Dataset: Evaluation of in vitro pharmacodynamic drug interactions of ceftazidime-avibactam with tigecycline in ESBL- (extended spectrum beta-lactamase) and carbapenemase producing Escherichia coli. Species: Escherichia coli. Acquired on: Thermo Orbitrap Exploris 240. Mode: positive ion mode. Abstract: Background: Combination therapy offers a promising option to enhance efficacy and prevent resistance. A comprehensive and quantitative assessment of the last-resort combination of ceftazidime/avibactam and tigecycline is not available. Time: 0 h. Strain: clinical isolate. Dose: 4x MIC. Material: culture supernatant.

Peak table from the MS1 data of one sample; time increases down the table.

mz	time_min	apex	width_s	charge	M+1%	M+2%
584.4726	0.72	3.9e6	5	1	34	7
688.5194	0.72	3.8e6	5	1	41	11
502.3160	0.72	3.6e6	5	1	32	-
452.3943	0.72	3.2e6	6	1	28	-
363.3103	0.72	3.2e6	5	1	22	-
628.4986	0.72	3.0e6	5	1	36	9
732.5456	0.72	2.9e6	5	1	38	9
672.5248	0.72	2.3e6	5	1	37	12
408.3682	0.72	2.1e6	6	1	22	-
526.4308	0.72	1.8e6	5	1	24	-
482.4048	0.72	1.8e6	5	1	25	-
228.1956	0.72	1.6e6	9	-	-	-
716.5507	0.72	1.6e6	5	1	46	-
438.3787	0.72	1.4e6	6	1	23	-
570.4570	0.72	1.4e6	5	1	30	-
776.5716	0.72	1.3e6	5	1	39	18
614.4830	0.72	1.3e6	5	1	36	-
407.3365	0.72	1.2e6	6	1	24	-
319.2840	0.72	1.2e6	5	1	18	-
391.3417	0.72	1.1e6	6	1	26	-
760.5768	0.72	1.0e6	5	1	48	-
658.5090	0.72	8.9e5	5	1	34	-
482.3685	0.72	8.7e5	6	1	23	-
394.3526	0.72	8.3e5	5	1	25	-
674.5038	0.72	8.2e5	5	1	40	-
406.2434	0.72	7.4e5	5	-	-	-
820.5979	0.72	7.1e5	5	1	45	-
241.1432	0.72	6.8e5	5	-	-	-
429.3184	0.72	6.6e5	7	-	-	-
702.5347	0.72	6.5e5	5	-	-	-
658.4731	0.72	6.3e5	5	1	61	-
804.6029	0.72	6.0e5	6	1	49	-
347.3154	0.72	5.7e5	8	-	-	-
568.4776	0.72	5.7e5	6	1	27	-
680.4793	0.74	6.6e6	9	1	47	10
426.3059	0.74	2.5e6	6	1	25	-
616.4625	0.74	1.7e6	5	1	31	-
558.4206	0.74	1.6e6	5	1	33	-
318.2400	0.74	1.4e6	5	-	-	-
504.3232	0.74	1.4e6	7	1	27	-
396.3318	0.74	1.3e6	5	1	23	-
269.1382	0.74	9.8e5	6	-	-	-
130.0497	0.74	8.9e5	19	-	-	-
438.3422	0.74	8.8e5	6	-	-	-
470.3320	0.74	8.6e5	5	-	-	-
528.4105	0.74	8.5e5	5	-	-	-
257.1382	0.74	8.4e5	5	-	-	-
526.3946	0.74	8.3e5	6	-	-	-
440.3579	0.74	7.8e5	6	-	-	-
614.4470	0.74	7.8e5	5	1	54	-
473.3445	0.74	7.6e5	8	-	-	-
484.3840	0.74	7.5e5	5	-	-	-
570.4205	0.74	7.1e5	5	1	55	-
475.2969	0.74	6.5e5	7	-	-	-
335.2789	0.74	6.2e5	5	-	-	-
275.1277	0.74	6.1e5	6	-	-	-
352.3056	0.74	6.0e5	5	-	-	-
229.1432	0.74	5.9e5	5	-	-	-
317.1592	0.74	5.8e5	5	-	-	-
498.3632	0.74	5.8e5	5	-	-	-
415.2114	0.75	6.1e6	6	1	28	-
536.1649	0.75	4.2e6	7	1	40	25
171.1378	0.75	3.3e6	5	1	11	10
500.3790	0.75	3.1e6	6	1	22	-
321.2269	0.75	2.8e6	5	1	18	-
338.2535	0.75	2.3e6	5	-	-	-
432.2379	0.75	2.1e6	6	1	31	-
365.2531	0.75	1.5e6	5	1	22	-
440.3216	0.75	1.0e6	6	-	-	-
263.2368	0.75	8.6e5	6	-	-	-
279.2316	0.75	7.6e5	6	-	-	-
334.2351	0.75	6.7e5	5	-	-	-
320.2557	0.75	5.8e5	4	-	-	-
442.3372	0.77	6.0e6	5	1	23	-
338.3415	0.77	3.6e6	7	1	23	-
294.2425	0.77	2.7e6	6	1	18	-
268.2270	0.77	2.2e6	5	1	19	-
312.2531	0.77	1.5e6	6	1	18	27
314.2688	0.77	1.2e6	6	1	22	-
387.2351	0.77	1.1e6	5	-	-	-
252.2321	0.77	9.8e5	6	-	-	-
320.1702	0.77	8.9e5	6	-	-	-
425.3107	0.77	7.7e5	5	-	-	-
336.2507	0.77	6.3e5	5	-	-	-
610.1832	0.77	5.9e5	6	-	-	-
387.1929	0.78	3.4e6	6	1	24	-
384.2954	0.78	2.8e6	5	-	-	-
313.2483	0.78	2.4e6	6	1	17	-
367.2689	0.78	2.3e6	5	1	19	-
298.2738	0.78	2.2e6	6	1	23	-
316.2844	0.78	1.2e6	6	-	-	-
292.2270	0.78	1.0e6	6	-	-	-
472.3015	0.78	8.2e5	5	-	-	-
299.2327	0.80	3.6e6	5	1	15	-
333.2171	0.80	2.3e6	5	1	20	-
309.2270	0.80	2.2e6	4	-	-	-
347.2327	0.80	2.0e6	5	1	25	-
298.3466	0.80	1.8e6	5	1	24	-
341.2069	0.80	1.1e6	4	-	-	-
380.2542	0.80	8.8e5	4	-	-	-
418.2699	0.80	7.9e5	5	-	-	-
278.2476	0.80	7.8e5	6	-	-	-
396.2855	0.80	7.7e5	4	-	-	-
340.2229	0.81	6.7e6	4	1	17	-
333.3343	0.81	1.8e6	7	-	-	-
327.1913	0.81	1.8e6	4	-	-	-
226.1800	0.81	1.2e6	9	-	-	-
200.1644	0.81	1.1e6	5	-	-	-
368.4249	0.81	1.0e6	5	-	-	-
398.2285	0.81	8.6e5	6	-	-	-
186.1487	0.81	7.6e5	4	-	-	-
315.1912	0.81	5.9e5	6	-	-	-
356.2542	0.83	5.9e6	3	-	-	-
354.2385	0.83	4.5e6	5	1	20	-
453.3071	0.83	4.4e6	4	-	-	-
305.1858	0.83	4.4e6	3	1	19	-
297.2171	0.83	3.5e6	3	-	-	-
158.1174	0.83	3.4e6	5	-	-	-
467.3225	0.83	3.3e6	4	-	-	-
261.1596	0.83	2.5e6	4	-	-	-
430.3890	0.83	2.3e6	3	-	-	-
331.2010	0.83	2.1e6	4	-	-	-
325.1756	0.83	2.0e6	5	-	-	-
369.3838	0.83	1.9e6	3	-	-	-
358.3677	0.83	1.8e6	3	-	-	-
402.2386	0.83	1.7e6	4	-	-	-
301.2119	0.83	1.5e6	3	-	-	-
420.2492	0.83	1.4e6	4	-	-	-
181.1334	0.83	1.3e6	5	-	-	-
291.1701	0.83	1.2e6	13	-	-	-
352.2229	0.83	1.1e6	4	-	-	-
489.2708	0.83	1.0e6	3	-	-	-
167.1177	0.83	6.8e5	12	-	-	-
362.2063	0.83	6.6e5	5	-	-	-
414.2598	0.83	6.5e5	6	-	-	-
470.2968	0.84	7.0e6	4	-	-	-
539.3182	0.84	6.4e6	3	-	-	-
213.1596	0.84	4.1e6	5	-	-	-
489.3066	0.84	3.9e6	5	1	27	-
392.2541	0.84	3.7e6	5	1	24	-
610.3550	0.84	3.6e6	3	-	-	-
688.5039	0.84	3.4e6	5	-	-	-
388.2540	0.84	3.4e6	3	-	-	-
283.1749	0.84	3.3e6	5	-	-	-
358.2698	0.84	3.2e6	4	-	-	-
556.3335	0.84	3.0e6	3	-	-	-
432.2802	0.84	2.9e6	3	-	-	-
473.2967	0.84	2.9e6	3	-	-	-
300.2015	0.84	2.8e6	4	-	-	-
371.1811	0.84	2.7e6	4	-	-	-
482.2970	0.84	2.6e6	4	-	-	-
445.3017	0.84	2.5e6	3	-	-	-
657.3961	0.84	2.4e6	3	-	-	-
683.3962	0.84	2.3e6	3	-	-	-
344.2280	0.84	2.2e6	4	-	-	-
476.3063	0.84	2.1e6	3	-	-	-
505.3017	0.84	2.0e6	3	-	-	-
385.1968	0.84	1.8e6	3	-	-	-
558.3279	0.84	1.8e6	4	-	-	-
697.4118	0.84	1.6e6	3	-	-	-
552.3750	0.84	1.3e6	3	-	-	-
324.1916	0.84	1.3e6	12	-	-	-
481.2616	0.84	1.3e6	4	-	-	-
386.2284	0.84	1.2e6	4	-	-	-
453.2094	0.84	1.2e6	5	-	-	-
487.3123	0.84	1.2e6	3	-	-	-
390.2020	0.84	1.1e6	11	-	-	-
358.2334	0.84	1.1e6	4	-	-	-
525.2879	0.84	9.5e5	4	-	-	-
425.2756	0.84	9.0e5	5	-	-	-
484.2649	0.84	8.3e5	5	-	-	-
497.2347	0.84	8.0e5	4	-	-	-
541.2612	0.84	7.8e5	4	-	-	-
247.1440	0.84	6.7e5	11	-	-	-
585.2880	0.84	6.6e5	4	-	-	-
381.2153	0.84	6.1e5	7	-	-	-
239.1488	0.86	6.9e6	7	-	-	-
245.1283	0.86	6.7e6	8	-	-	-
257.1858	0.86	4.3e6	9	1	17	-
399.2601	0.86	3.0e6	5	-	-	-
229.1004	0.86	2.3e6	8	-	-	-
459.2599	0.86	2.1e6	7	1	28	20
457.2654	0.86	1.8e6	4	-	-	-
473.2757	0.86	1.6e6	4	-	-	-
498.3028	0.86	1.6e6	4	-	-	-
369.1654	0.86	1.5e6	7	-	-	-
489.2370	0.86	1.4e6	9	-	-	-
429.2705	0.86	1.3e6	7	-	-	-
344.2177	0.86	1.3e6	6	-	-	-
423.2599	0.86	1.2e6	8	-	-	-
437.2355	0.86	1.2e6	7	1	32	-
612.3344	0.86	1.0e6	4	1	58	-
393.2092	0.86	1.0e6	6	-	-	-
553.3327	0.86	9.7e5	4	-	-	-
385.2806	0.86	9.4e5	4	-	-	-
409.1834	0.86	9.4e5	7	-	-	-
454.2656	0.86	8.3e5	4	-	-	-
879.4556	0.86	7.5e5	4	-	-	-
582.3247	0.86	7.5e5	4	-	-	-
529.2972	0.86	7.3e5	3	-	-	-
